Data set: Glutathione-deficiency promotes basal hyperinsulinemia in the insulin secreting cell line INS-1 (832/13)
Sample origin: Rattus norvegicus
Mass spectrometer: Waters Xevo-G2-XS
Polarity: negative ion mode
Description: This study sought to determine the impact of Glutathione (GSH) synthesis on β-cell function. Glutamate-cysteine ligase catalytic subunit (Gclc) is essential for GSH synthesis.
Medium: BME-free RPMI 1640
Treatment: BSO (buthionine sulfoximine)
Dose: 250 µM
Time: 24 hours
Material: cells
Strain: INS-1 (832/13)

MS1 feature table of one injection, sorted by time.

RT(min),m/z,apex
0.42,182.008,1.1e4
0.42,156.010,7.2e3
0.42,242.012,5.9e3
0.42,493.260,5.8e3
0.43,232.922,7.3e4
0.43,256.958,3.2e4
0.43,419.064,1.0e4
0.43,314.974,1.0e4
0.43,523.308,7.2e3
0.43,212.492,6.9e3
0.43,460.233,6.3e3
0.43,126.904,4.3e4
0.43,270.026,3.0e4
0.43,195.069,1.9e4
0.43,252.150,1.6e4
0.43,497.310,8.4e3
0.43,229.017,7.3e3
0.43,321.148,5.2e3
0.44,469.284,8.3e4
0.44,340.539,6.1e4
0.44,483.300,1.4e4
0.44,701.390,1.1e4
0.44,181.053,7.8e3
0.44,424.177,6.8e3
0.44,422.207,5.7e3
0.44,905.509,5.5e3
0.44,407.187,6.8e4
0.44,213.962,3.5e4
0.44,346.037,3.3e4
0.44,329.705,2.3e4
0.44,252.797,1.2e4
0.44,410.162,1.0e4
0.44,359.146,9.3e3
0.44,495.333,6.6e3
0.44,250.799,5.7e3
0.45,673.356,8.3e4
0.45,327.514,6.5e4
0.45,249.148,4.8e4
0.45,687.370,4.3e4
0.45,489.275,2.5e4
0.45,328.698,2.5e4
0.45,328.823,1.4e4
0.45,527.323,7.0e3
0.45,541.338,6.7e3
0.45,393.171,7.8e4
0.45,513.309,4.8e4
0.45,119.048,3.6e4
0.45,314.647,2.2e4
0.45,403.194,2.1e4
0.45,277.145,1.5e4
0.45,167.037,1.0e4
0.45,170.003,9.1e3
0.45,499.293,7.7e3
0.45,225.058,7.6e3
0.45,345.129,7.3e3
0.45,993.504,6.0e3
0.45,1007.520,6.0e3
0.45,183.256,5.9e3
0.45,389.175,5.5e3
0.46,645.329,8.3e4
0.46,485.279,7.5e4
0.46,197.027,6.0e4
0.46,379.156,4.5e4
0.46,351.161,1.1e4
0.46,279.160,6.3e3
0.46,298.469,5.2e4
0.46,631.310,4.1e4
0.46,337.185,3.9e4
0.46,287.143,3.3e4
0.46,299.326,2.9e4
0.46,269.085,2.9e4
0.46,617.294,9.6e3
0.46,239.997,5.8e3
0.47,1173.764,5.8e4
0.47,1197.765,1.8e4
0.47,211.132,1.4e4
0.47,895.561,1.2e4
0.47,209.989,7.5e3
0.47,969.610,6.1e4
0.47,283.135,5.0e4
0.47,353.180,4.2e4
0.47,937.584,4.0e4
0.47,557.334,2.9e4
0.47,1189.758,2.7e4
0.47,867.531,2.1e4
0.47,280.132,1.7e4
0.47,397.220,1.6e4
0.47,869.542,1.4e4
0.47,369.191,6.8e3
0.48,913.586,7.1e4
0.48,529.304,4.2e4
0.48,255.068,3.2e4
0.48,564.341,2.9e4
0.48,112.984,2.2e4
0.48,843.526,1.7e4
0.48,987.621,1.6e4
0.48,839.496,1.4e4
0.48,1135.712,1.4e4
0.48,841.515,1.1e4
0.48,1133.692,9.9e3
